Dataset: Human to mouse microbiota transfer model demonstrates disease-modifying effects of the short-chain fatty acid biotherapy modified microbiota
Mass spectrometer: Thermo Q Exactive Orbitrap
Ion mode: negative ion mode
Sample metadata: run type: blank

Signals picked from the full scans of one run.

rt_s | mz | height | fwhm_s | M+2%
1354 | 596.752 | 3.1e4 | 8 | -
1354 | 696.704 | 2.9e4 | 8 | -
1355 | 604.742 | 3.2e4 | 19 | -
1355 | 470.805 | 3.1e4 | 39 | -
1356 | 461.808 | 3.1e4 | 12 | -
1357 | 295.378 | 3.5e4 | 138 | -
1358 | 132.868 | 3.8e4 | 120 | -
1358 | 472.803 | 3.7e4 | 40 | -
1358 | 134.865 | 3.6e4 | 119 | -
1360 | 534.782 | 3.4e4 | 14 | -
1361 | 348.873 | 3.7e4 | 37 | -
1362 | 431.826 | 3.0e4 | 11 | -
1363 | 94.993 | 3.9e4 | 17 | -
1363 | 94.969 | 2.9e4 | 22 | -
1364 | 323.872 | 3.4e4 | 26 | -
1366 | 550.762 | 3.5e4 | 11 | -
1366 | 461.808 | 3.0e4 | 7 | -
1367 | 359.867 | 3.5e4 | 19 | -
1367 | 204.930 | 3.5e4 | 38 | -
1368 | 542.772 | 3.9e4 | 19 | -
1368 | 386.835 | 3.6e4 | 62 | -
1368 | 298.386 | 3.0e4 | 61 | -
1369 | 614.735 | 3.5e4 | 13 | -
1369 | 501.786 | 3.1e4 | 19 | -
1370 | 550.757 | 3.3e4 | 7 | -
1370 | 592.744 | 3.2e4 | 27 | -
1371 | 469.796 | 3.4e4 | 81 | -
1371 | 572.753 | 3.1e4 | 24 | -
1372 | 231.913 | 3.0e4 | 80 | -
1373 | 595.751 | 2.9e4 | 24 | -
1374 | 385.823 | 3.1e4 | 12 | -
1374 | 357.855 | 2.9e4 | 28 | -
1374 | 564.767 | 2.9e4 | 8 | -
1375 | 494.794 | 3.2e4 | 11 | -
1375 | 483.799 | 3.2e4 | 52 | -
1375 | 224.926 | 3.0e4 | 95 | -
1377 | 530.765 | 3.2e4 | 26 | -
1377 | 313.861 | 3.1e4 | 34 | -
1381 | 586.754 | 2.9e4 | 9 | -
1382 | 687.709 | 3.1e4 | 9 | -
1383 | 90.965 | 2.9e4 | 28 | -
1384 | 280.873 | 3.2e4 | 43 | -
1384 | 441.814 | 3.1e4 | 31 | -
1384 | 411.834 | 2.9e4 | 24 | -
1386 | 514.788 | 3.0e4 | 14 | -
1389 | 525.783 | 3.0e4 | 21 | -
1390 | 357.856 | 3.2e4 | 16 | -
1391 | 94.993 | 4.1e4 | 19 | -
1392 | 634.730 | 2.9e4 | 9 | -
1392 | 500.786 | 2.9e4 | 18 | -
1395 | 204.931 | 3.3e4 | 17 | -
1396 | 422.831 | 3.5e4 | 30 | -
1397 | 352.838 | 3.2e4 | 26 | -
1398 | 458.801 | 3.5e4 | 65 | -
1399 | 376.854 | 3.7e4 | 20 | -
1399 | 116.950 | 3.2e4 | 473 | -
1399 | 530.766 | 3.0e4 | 28 | -
1399 | 500.786 | 2.9e4 | 37 | -
1399 | 173.977 | 2.9e4 | 181 | -
1403 | 345.846 | 4.1e4 | 163 | -
1403 | 508.773 | 3.4e4 | 12 | -
1403 | 273.899 | 3.2e4 | 68 | -
1405 | 323.856 | 3.7e4 | 11 | -
1405 | 284.878 | 2.9e4 | 17 | -
1406 | 156.908 | 5.6e4 | 36 | -
1407 | 368.867 | 2.9e4 | 115 | -
1408 | 94.993 | 5.1e4 | 23 | -
1408 | 372.855 | 3.1e4 | 49 | -
1408 | 192.919 | 3.0e4 | 194 | -
1408 | 369.848 | 2.9e4 | 10 | -
1409 | 534.783 | 2.9e4 | 25 | -
1410 | 575.759 | 2.9e4 | 19 | -
1411 | 90.965 | 2.9e4 | 26 | -
1413 | 212.915 | 3.0e4 | 9 | -
1415 | 152.927 | 4.6e4 | 227 | -
1417 | 90.981 | 3.2e4 | 35 | -
1418 | 295.874 | 4.4e4 | 58 | -
1419 | 357.855 | 3.2e4 | 33 | -
1419 | 614.739 | 2.9e4 | 9 | -
1420 | 359.867 | 3.3e4 | 45 | -
1420 | 90.965 | 3.3e4 | 9 | -
1422 | 94.993 | 4.8e4 | 8 | -
1424 | 634.729 | 3.0e4 | 8 | -
1425 | 533.774 | 3.3e4 | 28 | -
1425 | 253.888 | 2.9e4 | 49 | -
1426 | 306.884 | 4.2e4 | 68 | -
1427 | 439.816 | 4.1e4 | 45 | -
1430 | 489.790 | 3.9e4 | 57 | -
1431 | 94.992 | 5.7e4 | 9 | -
1432 | 332.843 | 3.4e4 | 26 | -
1433 | 90.981 | 3.0e4 | 26 | -
1435 | 300.894 | 3.2e4 | 84 | -
1437 | 405.820 | 3.1e4 | 5 | -
1438 | 248.926 | 3.3e4 | 69 | -
1439 | 94.993 | 5.0e4 | 16 | -
1440 | 554.773 | 3.0e4 | 13 | -
1441 | 592.744 | 3.2e4 | 20 | -
1442 | 202.072 | 3.2e4 | 227 | -
1444 | 136.949 | 3.4e4 | 165 | -
1446 | 542.771 | 3.1e4 | 38 | -
